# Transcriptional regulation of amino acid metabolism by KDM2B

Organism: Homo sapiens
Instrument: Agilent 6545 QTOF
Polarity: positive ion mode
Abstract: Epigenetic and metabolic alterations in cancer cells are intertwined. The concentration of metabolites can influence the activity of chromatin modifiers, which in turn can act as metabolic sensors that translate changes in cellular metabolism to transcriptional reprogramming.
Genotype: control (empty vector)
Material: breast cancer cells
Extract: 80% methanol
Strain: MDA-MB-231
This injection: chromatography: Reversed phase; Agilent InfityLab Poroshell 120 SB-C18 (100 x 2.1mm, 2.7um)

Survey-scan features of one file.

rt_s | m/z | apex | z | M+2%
682 | 153.0907 | 1.9e5 | - | -
683 | 460.2919 | 2.4e5 | 1 | -
683 | 268.2011 | 2.6e5 | - | -
684 | 214.0889 | 1.4e6 | - | -
684 | 163.1114 | 3.7e5 | - | -
684 | 259.1466 | 2.8e5 | - | -
684 | 231.1157 | 2.0e5 | - | -
686 | 1019.7904 | 3.1e5 | 2 | -
686 | 1020.0406 | 3.0e5 | 2 | -
686 | 351.2124 | 2.8e5 | 2 | -
686 | 816.0338 | 1.9e5 | - | -
686 | 362.7508 | 1.8e5 | 2 | -
686 | 816.4359 | 2.2e5 | - | -
687 | 400.2070 | 2.2e5 | 1 | -
687 | 185.1530 | 1.7e5 | - | -
688 | 383.1797 | 2.6e5 | - | -
688 | 166.9845 | 2.6e5 | - | -
688 | 428.2386 | 2.2e5 | - | -
688 | 221.1167 | 2.1e5 | - | -
688 | 816.2326 | 1.8e5 | - | -
689 | 155.1064 | 1.1e6 | 1 | -
689 | 288.1950 | 2.1e5 | - | -
690 | 165.0908 | 3.4e5 | - | -
690 | 136.1117 | 2.4e5 | - | -
690 | 91.0392 | 2.4e5 | - | -
692 | 645.3703 | 8.7e5 | 2 | -
692 | 569.9803 | 6.8e5 | 3 | -
692 | 959.6755 | 2.1e5 | - | -
692 | 910.2665 | 1.8e5 | 2 | -
693 | 134.1043 | 1.2e6 | - | -
693 | 231.1581 | 3.5e5 | - | -
693 | 959.8739 | 2.3e5 | - | -
693 | 153.1271 | 2.1e5 | - | -
693 | 183.1485 | 7.2e5 | 1 | -
693 | 91.0564 | 2.5e5 | - | -
695 | 185.1166 | 3.0e5 | - | -
695 | 111.0440 | 2.9e5 | - | -
695 | 166.9845 | 2.6e5 | - | -
695 | 222.0906 | 2.5e5 | - | -
696 | 167.1064 | 2.1e5 | - | -
696 | 504.3192 | 1.8e5 | 1 | -
697 | 211.1798 | 2.1e5 | - | -
698 | 97.1014 | 2.6e5 | - | -
698 | 355.2011 | 2.0e5 | 1 | -
698 | 220.1539 | 1.8e5 | - | -
699 | 105.0700 | 6.8e5 | - | -
699 | 217.1428 | 3.5e5 | - | -
699 | 203.1273 | 3.1e5 | - | -
699 | 299.2319 | 2.4e5 | - | -
699 | 186.0909 | 3.6e5 | - | -
700 | 294.2422 | 2.5e5 | - | -
701 | 177.0904 | 3.2e5 | - | -
702 | 197.1642 | 6.1e5 | 1 | -
702 | 211.0961 | 3.8e5 | - | -
702 | 111.1169 | 2.4e5 | - | -
702 | 91.0393 | 2.4e5 | - | -
704 | 788.1959 | 2.7e5 | 2 | -
705 | 144.1381 | 3.3e5 | - | -
705 | 599.5483 | 2.8e5 | 1 | 11
706 | 266.1952 | 3.2e5 | - | -
706 | 420.3186 | 2.4e5 | - | -
706 | 217.0654 | 1.9e5 | - | -
706 | 294.2266 | 1.7e5 | - | -
706 | 143.1064 | 3.1e5 | - | -
709 | 691.3784 | 4.8e5 | 3 | -
709 | 1036.5639 | 2.6e5 | 2 | -
709 | 375.2430 | 4.1e5 | 2 | -
710 | 244.1904 | 7.8e5 | 1 | -
710 | 184.1689 | 3.1e5 | - | -
710 | 749.4783 | 2.1e5 | 1 | -
710 | 252.1563 | 2.0e5 | - | -
710 | 695.4315 | 1.9e5 | 1 | -
710 | 226.1796 | 1.7e5 | - | -
711 | 304.2110 | 2.6e5 | 1 | -
711 | 229.1430 | 2.5e5 | - | -
711 | 391.2700 | 1.1e6 | 1 | -
711 | 374.2422 | 6.8e5 | - | -
711 | 288.2159 | 3.0e5 | - | -
711 | 201.1477 | 2.7e5 | - | -
711 | 177.1381 | 2.6e5 | - | -
711 | 204.1588 | 2.0e5 | - | -
712 | 215.1635 | 2.3e5 | - | -
712 | 316.2472 | 2.3e5 | - | -
712 | 218.1744 | 2.1e5 | - | -
713 | 589.7766 | 7.6e5 | 2 | -
713 | 91.0393 | 2.7e5 | - | -
713 | 153.1271 | 2.3e5 | - | -
713 | 185.1166 | 2.0e5 | - | -
713 | 598.2900 | 1.9e5 | 2 | -
714 | 213.1952 | 4.7e5 | - | -
715 | 260.1849 | 3.4e5 | - | -
715 | 136.0213 | 2.3e5 | - | -
716 | 331.2034 | 2.7e5 | - | -
716 | 240.1223 | 2.6e5 | - | -
716 | 522.2528 | 2.0e5 | 1 | -
716 | 295.1646 | 1.0e6 | 1 | -
716 | 340.2218 | 2.0e5 | - | -
716 | 360.2365 | 1.7e5 | - | -
717 | 157.1332 | 2.8e5 | - | -
717 | 231.1483 | 2.5e5 | - | -
718 | 181.0377 | 5.8e5 | - | -
718 | 241.2264 | 3.3e5 | - | -
719 | 135.0802 | 7.9e5 | - | -
719 | 107.0493 | 6.5e5 | - | -
719 | 249.2429 | 1.9e5 | - | -
720 | 259.2372 | 3.2e5 | - | -
720 | 214.1795 | 1.2e6 | 1 | -
720 | 253.1061 | 1.0e6 | 1 | -
720 | 239.1268 | 5.5e5 | - | -
720 | 284.1852 | 3.1e5 | - | -
720 | 837.5308 | 2.1e5 | 1 | -
721 | 136.1117 | 2.5e5 | - | -
721 | 185.1644 | 1.8e5 | - | -
723 | 125.9861 | 3.7e5 | - | -
724 | 197.1641 | 1.4e6 | 1 | -
724 | 185.1530 | 1.9e5 | - | -
724 | 153.1271 | 1.9e5 | - | -
725 | 94.0654 | 2.2e5 | - | -
725 | 276.1797 | 4.3e5 | - | -
725 | 306.1900 | 3.9e5 | 1 | -
725 | 217.1214 | 2.2e5 | - | -
726 | 223.0961 | 1.0e6 | - | -
726 | 268.1532 | 3.2e5 | - | -
727 | 822.8025 | 2.6e5 | 3 | -
727 | 288.1950 | 2.1e5 | - | -
727 | 157.1220 | 4.7e5 | - | -
727 | 203.1272 | 1.8e5 | - | -
728 | 251.1383 | 4.7e5 | 1 | -
728 | 139.1113 | 4.4e5 | 1 | -
728 | 206.0105 | 4.1e5 | - | -
728 | 483.2187 | 3.9e5 | 1 | -
729 | 236.2214 | 8.0e5 | - | -
729 | 261.2530 | 7.9e5 | - | -
729 | 208.1899 | 3.6e5 | - | -
729 | 716.4562 | 2.7e5 | 1 | -
729 | 198.1849 | 2.6e5 | - | -
730 | 243.1586 | 4.2e5 | - | -
730 | 260.1849 | 2.7e5 | - | -
730 | 384.2942 | 2.4e5 | - | -
730 | 283.2625 | 2.0e5 | - | -
731 | 192.1378 | 9.8e5 | 1 | -
731 | 288.2159 | 5.2e5 | 1 | -
731 | 257.1741 | 4.2e5 | - | -
732 | 183.1485 | 4.4e5 | 1 | -
732 | 274.2006 | 2.4e5 | - | -
732 | 419.3153 | 9.2e5 | - | -
732 | 134.9961 | 3.2e5 | - | -
733 | 184.9852 | 4.6e5 | - | -
733 | 151.1115 | 2.9e5 | - | -
734 | 181.0491 | 1.3e6 | - | -
734 | 117.1022 | 3.9e5 | - | -
735 | 233.1163 | 5.3e5 | - | -
735 | 296.1845 | 4.5e5 | 1 | -
735 | 235.1686 | 2.8e5 | - | -
735 | 185.1643 | 2.1e5 | - | -
736 | 191.1536 | 3.8e5 | - | -
736 | 186.2209 | 3.2e5 | - | -
736 | 143.0852 | 2.6e5 | - | -
736 | 203.1059 | 1.9e5 | - | -
736 | 206.0105 | 4.3e5 | - | -
737 | 234.1692 | 9.8e5 | - | -
737 | 179.0631 | 8.1e5 | - | -
737 | 245.1741 | 7.2e5 | - | -
737 | 326.1592 | 5.0e5 | 1 | -
737 | 231.1581 | 3.8e5 | - | -
737 | 217.1428 | 3.8e5 | - | -
737 | 290.1949 | 2.6e5 | - | -
738 | 533.3241 | 3.0e5 | 1 | -
738 | 354.1904 | 2.4e5 | - | -
738 | 275.2320 | 2.0e5 | - | -
739 | 169.1220 | 5.7e5 | - | -
739 | 776.4194 | 3.4e5 | 2 | -
740 | 158.0122 | 9.9e5 | - | -
740 | 420.1288 | 2.9e5 | 1 | -
740 | 167.1063 | 2.1e5 | - | -
741 | 202.2160 | 5.4e5 | - | -
741 | 167.0223 | 2.5e5 | - | -
741 | 390.2479 | 2.0e5 | - | -
741 | 271.2375 | 2.0e5 | - | -
742 | 257.2215 | 4.6e5 | - | -
742 | 117.0910 | 3.9e5 | - | -
742 | 252.1303 | 2.3e5 | - | -
743 | 213.1956 | 1.4e6 | - | -
743 | 420.3187 | 2.8e5 | - | -
743 | 304.2475 | 2.3e5 | - | -
743 | 197.1641 | 1.4e6 | 1 | -
744 | 475.2068 | 1.2e6 | 1 | 6
744 | 520.2646 | 6.2e5 | 1 | -
744 | 323.0565 | 3.7e5 | 1 | -
744 | 214.0889 | 3.7e5 | - | -
744 | 273.0750 | 1.9e5 | - | -
745 | 492.2335 | 6.9e5 | 1 | -
745 | 260.2215 | 3.6e5 | - | -
745 | 229.1792 | 3.1e5 | - | -
745 | 215.1637 | 2.4e5 | - | -
745 | 249.1477 | 5.6e5 | 1 | -
745 | 262.2370 | 2.9e5 | - | -
748 | 214.1795 | 4.5e5 | - | -
748 | 277.2481 | 3.2e5 | - | -
748 | 259.2371 | 2.1e5 | - | -
